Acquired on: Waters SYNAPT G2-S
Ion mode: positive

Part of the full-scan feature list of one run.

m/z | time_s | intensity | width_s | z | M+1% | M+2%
458.481 | 21 | 5.3e3 | 21 | - | - | -
359.103 | 21 | 4.8e3 | 13 | - | - | -
885.021 | 21 | 2.5e3 | 9 | - | - | -
429.993 | 21 | 1.7e3 | 15 | - | - | -
243.117 | 21 | 1.2e3 | 28 | - | - | -
427.302 | 23 | 6.5e4 | 9 | 1 | 22 | 6
343.129 | 23 | 4.7e4 | 9 | 1 | 16 | -
90.977 | 23 | 2.2e4 | 9 | - | - | -
186.221 | 23 | 2.2e4 | 9 | - | - | -
409.291 | 23 | 2.1e4 | 11 | 1 | 19 | -
341.113 | 23 | 1.9e4 | 9 | - | - | -
445.312 | 23 | 1.8e4 | 11 | 1 | 22 | -
316.929 | 23 | 1.7e4 | 9 | - | - | -
214.914 | 23 | 1.7e4 | 15 | - | - | -
288.921 | 23 | 1.6e4 | 9 | - | - | -
376.258 | 23 | 1.4e4 | 11 | - | - | -
449.283 | 23 | 1.2e4 | 9 | - | - | -
318.927 | 23 | 1.2e4 | 9 | - | - | -
240.884 | 23 | 9.3e3 | 9 | - | - | -
220.934 | 23 | 8.9e3 | 9 | - | - | -
428.537 | 23 | 8.5e3 | 11 | - | - | -
422.009 | 23 | 8.0e3 | 9 | 2 | 37 | -
304.894 | 23 | 7.8e3 | 9 | - | - | -
269.056 | 23 | 7.7e3 | 9 | - | - | -
236.906 | 23 | 7.7e3 | 9 | - | - | -
443.013 | 23 | 7.3e3 | 9 | 2 | 49 | -
229.141 | 23 | 6.7e3 | 15 | - | - | -
110.009 | 23 | 6.3e3 | 11 | - | - | -
261.130 | 23 | 6.0e3 | 11 | - | - | -
198.940 | 23 | 4.9e3 | 11 | - | - | -
303.137 | 23 | 4.2e3 | 17 | - | - | -
365.105 | 23 | 4.1e3 | 9 | - | - | -
282.902 | 23 | 3.8e3 | 9 | - | - | -
401.113 | 23 | 3.5e3 | 17 | - | - | -
309.203 | 23 | 3.5e3 | 13 | - | - | -
350.890 | 23 | 3.4e3 | 9 | - | - | -
185.115 | 23 | 3.4e3 | 9 | - | - | -
216.911 | 23 | 3.2e3 | 11 | - | - | -
357.087 | 23 | 3.0e3 | 11 | - | - | -
209.933 | 23 | 3.0e3 | 9 | - | - | -
286.843 | 23 | 3.0e3 | 11 | - | - | -
348.070 | 23 | 2.9e3 | 27 | - | - | -
367.269 | 23 | 2.8e3 | 9 | - | - | -
255.938 | 23 | 2.7e3 | 9 | - | - | -
170.924 | 23 | 2.7e3 | 11 | - | - | -
301.075 | 23 | 2.7e3 | 15 | - | - | -
305.156 | 23 | 2.6e3 | 9 | - | - | -
82.014 | 23 | 2.6e3 | 9 | - | - | -
245.078 | 23 | 2.3e3 | 9 | - | - | -
215.914 | 23 | 2.3e3 | 11 | - | - | -
408.791 | 23 | 2.2e3 | 25 | - | - | -
213.146 | 23 | 1.9e3 | 15 | - | - | -
298.843 | 23 | 1.7e3 | 23 | - | - | -
151.922 | 23 | 1.6e3 | 21 | - | - | -
331.208 | 23 | 1.5e3 | 21 | - | - | -
354.830 | 23 | 1.5e3 | 9 | - | - | -
181.933 | 23 | 1.4e3 | 11 | - | - | -
476.463 | 23 | 1.3e3 | 23 | - | - | -
483.495 | 23 | 1.1e3 | 11 | - | - | -
402.356 | 26 | 2.6e3 | 11 | - | - | -
430.388 | 26 | 2.4e3 | 21 | - | - | -
365.277 | 26 | 2.1e3 | 19 | - | - | -
355.262 | 26 | 2.0e3 | 9 | - | - | -
190.934 | 26 | 1.8e3 | 34 | - | - | -
270.885 | 26 | 1.6e3 | 17 | - | - | -
124.956 | 26 | 1.4e3 | 45 | - | - | -
140.069 | 26 | 1.3e3 | 15 | - | - | -
836.092 | 26 | 1.3e3 | 32 | - | - | -
337.234 | 26 | 1.1e3 | 59 | - | - | -
441.296 | 28 | 1.8e4 | 9 | 1 | 27 | -
455.312 | 28 | 7.0e3 | 13 | - | - | -
469.327 | 28 | 3.1e3 | 15 | - | - | -
419.314 | 28 | 1.7e3 | 13 | - | - | -
490.211 | 28 | 1.3e3 | 70 | - | - | -
518.186 | 30 | 5.6e3 | 11 | 1 | 31 | -
471.286 | 30 | 3.4e3 | 15 | - | - | -
445.221 | 30 | 2.0e3 | 11 | - | - | -
690.505 | 30 | 1.9e3 | 13 | - | - | -
339.197 | 30 | 1.7e3 | 19 | - | - | -
457.985 | 30 | 1.4e3 | 59 | - | - | -
431.026 | 30 | 1.1e3 | 49 | - | - | -
422.143 | 32 | 1.7e3 | 21 | - | - | -
274.802 | 32 | 1.4e3 | 17 | - | - | -
408.128 | 32 | 1.4e3 | 11 | - | - | -
463.169 | 32 | 1.3e3 | 13 | - | - | -
395.166 | 32 | 1.2e3 | 47 | - | - | -
275.889 | 32 | 1.1e3 | 28 | - | - | -
473.318 | 34 | 1.8e3 | 21 | - | - | -
412.520 | 34 | 1.7e3 | 41 | - | - | -
464.721 | 34 | 1.5e3 | 15 | - | - | -
165.991 | 34 | 1.2e3 | 23 | - | - | -
271.263 | 34 | 1.2e3 | 15 | - | - | -
703.544 | 34 | 1.1e3 | 41 | - | - | -
158.949 | 34 | 8.8e2 | 17 | - | - | -
243.898 | 34 | 8.3e2 | 19 | - | - | -
414.998 | 34 | 7.9e2 | 11 | - | - | -
730.164 | 37 | 2.7e3 | 36 | - | - | -
371.037 | 37 | 1.8e3 | 27 | - | - | -
258.862 | 37 | 1.1e3 | 25 | - | - | -
159.117 | 37 | 1.0e3 | 94 | - | - | -
365.586 | 39 | 2.1e3 | 25 | - | - | -
216.128 | 39 | 1.5e3 | 68 | - | - | -
365.791 | 39 | 1.1e3 | 47 | - | - | -
473.610 | 39 | 1.1e3 | 66 | - | - | -
552.506 | 39 | 1.1e3 | 21 | - | - | -
371.225 | 39 | 1.1e3 | 21 | - | - | -
195.912 | 39 | 8.7e2 | 27 | - | - | -
392.545 | 41 | 2.2e3 | 28 | - | - | -
441.320 | 41 | 1.1e3 | 36 | - | - | -
804.652 | 41 | 1.1e3 | 15 | - | - | -
819.360 | 43 | 1.2e3 | 21 | - | - | -
689.528 | 43 | 1.1e3 | 36 | - | - | -
249.885 | 43 | 1.0e3 | 49 | - | - | -
561.230 | 43 | 1.0e3 | 27 | - | - | -
138.985 | 45 | 1.1e3 | 19 | - | - | -
308.836 | 45 | 1.0e3 | 23 | - | - | -
410.522 | 45 | 9.5e2 | 9 | - | - | -
565.518 | 49 | 1.2e3 | 15 | - | - | -
790.638 | 49 | 1.1e3 | 49 | - | - | -
138.993 | 49 | 1.1e3 | 23 | - | - | -
460.194 | 49 | 8.9e2 | 19 | - | - | -
120.969 | 51 | 1.0e3 | 17 | - | - | -
282.905 | 51 | 1.0e3 | 30 | - | - | -
708.558 | 51 | 8.7e2 | 15 | - | - | -
419.313 | 51 | 8.0e2 | 15 | - | - | -
841.663 | 53 | 1.1e3 | 34 | - | - | -
551.631 | 53 | 1.0e3 | 37 | - | - | -
354.284 | 55 | 1.0e3 | 45 | - | - | -
451.171 | 57 | 1.0e3 | 36 | - | - | -
467.227 | 60 | 1.2e3 | 57 | - | - | -
165.114 | 60 | 1.1e3 | 47 | - | - | -
859.712 | 60 | 8.8e2 | 32 | - | - | -
278.097 | 62 | 9.9e2 | 23 | - | - | -
840.639 | 62 | 9.3e2 | 15 | - | - | -
495.440 | 64 | 8.8e2 | 13 | - | - | -
775.617 | 66 | 1.1e3 | 41 | - | - | -
282.278 | 66 | 9.1e2 | 17 | - | - | -
277.859 | 66 | 7.6e2 | 13 | - | - | -
263.237 | 66 | 7.3e2 | 15 | - | - | -
140.998 | 68 | 1.8e3 | 59 | - | - | -
789.632 | 68 | 1.4e3 | 68 | - | - | -
841.287 | 68 | 1.0e3 | 40 | - | - | -
119.086 | 68 | 1.0e3 | 15 | - | - | -
541.609 | 68 | 9.3e2 | 25 | - | - | -
131.085 | 68 | 9.2e2 | 25 | - | - | -
236.906 | 68 | 8.8e2 | 23 | - | - | -
175.148 | 68 | 8.5e2 | 17 | - | - | -
138.990 | 71 | 1.8e3 | 29 | - | - | -
163.098 | 71 | 1.6e3 | 25 | - | - | -
194.140 | 71 | 1.3e3 | 15 | - | - | -
125.071 | 71 | 1.0e3 | 47 | - | - | -
275.888 | 71 | 1.0e3 | 39 | - | - | -
101.964 | 71 | 1.0e3 | 34 | - | - | -
339.344 | 71 | 1.0e3 | 25 | - | - | -
89.071 | 73 | 9.9e2 | 17 | - | - | -
267.157 | 73 | 7.4e2 | 23 | - | - | -
479.270 | 75 | 1.1e3 | 42 | - | - | -
830.670 | 75 | 9.8e2 | 15 | - | - | -
611.183 | 75 | 8.8e2 | 23 | - | - | -
133.102 | 75 | 8.7e2 | 38 | - | - | -
769.300 | 75 | 8.2e2 | 13 | - | - | -
81.070 | 75 | 7.6e2 | 32 | - | - | -
228.267 | 77 | 1.0e3 | 19 | - | - | -
409.271 | 77 | 1.0e3 | 21 | - | - | -
610.185 | 77 | 6.9e2 | 13 | - | - | -
295.194 | 79 | 1.5e3 | 59 | - | - | -
841.664 | 79 | 1.1e3 | 28 | - | - | -
331.207 | 79 | 1.1e3 | 15 | - | - | -
727.985 | 79 | 7.1e2 | 34 | - | - | -
114.972 | 83 | 1.3e3 | 36 | - | - | -
326.215 | 83 | 9.5e2 | 43 | - | - | -
150.027 | 83 | 9.5e2 | 36 | - | - | -
796.612 | 83 | 9.4e2 | 34 | - | - | -
282.904 | 83 | 8.9e2 | 11 | - | - | -
323.224 | 83 | 8.3e2 | 30 | - | - | -
140.069 | 83 | 7.5e2 | 13 | - | - | -
397.293 | 83 | 6.9e2 | 21 | - | - | -
381.250 | 85 | 1.1e3 | 43 | - | - | -
183.096 | 85 | 9.9e2 | 29 | - | - | -
443.515 | 85 | 8.6e2 | 21 | - | - | -
184.862 | 85 | 7.2e2 | 15 | - | - | -
254.868 | 85 | 7.2e2 | 11 | - | - | -
245.078 | 87 | 8.9e2 | 30 | - | - | -
429.992 | 89 | 1.2e3 | 32 | - | - | -
395.167 | 89 | 8.9e2 | 45 | - | - | -
432.278 | 89 | 8.6e2 | 21 | - | - | -
318.825 | 89 | 8.3e2 | 21 | - | - | -
286.892 | 89 | 8.3e2 | 51 | - | - | -
506.185 | 91 | 1.2e3 | 64 | - | - | -
483.368 | 91 | 8.6e2 | 23 | - | - | -
352.101 | 91 | 8.5e2 | 23 | - | - | -
106.004 | 91 | 8.4e2 | 19 | - | - | -
264.081 | 91 | 8.3e2 | 36 | - | - | -
167.034 | 91 | 8.0e2 | 13 | - | - | -
218.109 | 94 | 8.6e2 | 37 | - | - | -
621.329 | 94 | 7.6e2 | 11 | - | - | -
77.039 | 96 | 8.6e2 | 29 | - | - | -
125.964 | 96 | 6.9e2 | 30 | - | - | -
220.050 | 98 | 6.7e2 | 23 | - | - | -
293.096 | 102 | 7.4e2 | 13 | - | - | -
142.964 | 105 | 2.0e3 | 34 | - | - | -
527.392 | 107 | 1.0e3 | 23 | - | - | -
187.003 | 107 | 8.4e2 | 17 | - | - | -
449.787 | 109 | 8.1e2 | 23 | - | - | -
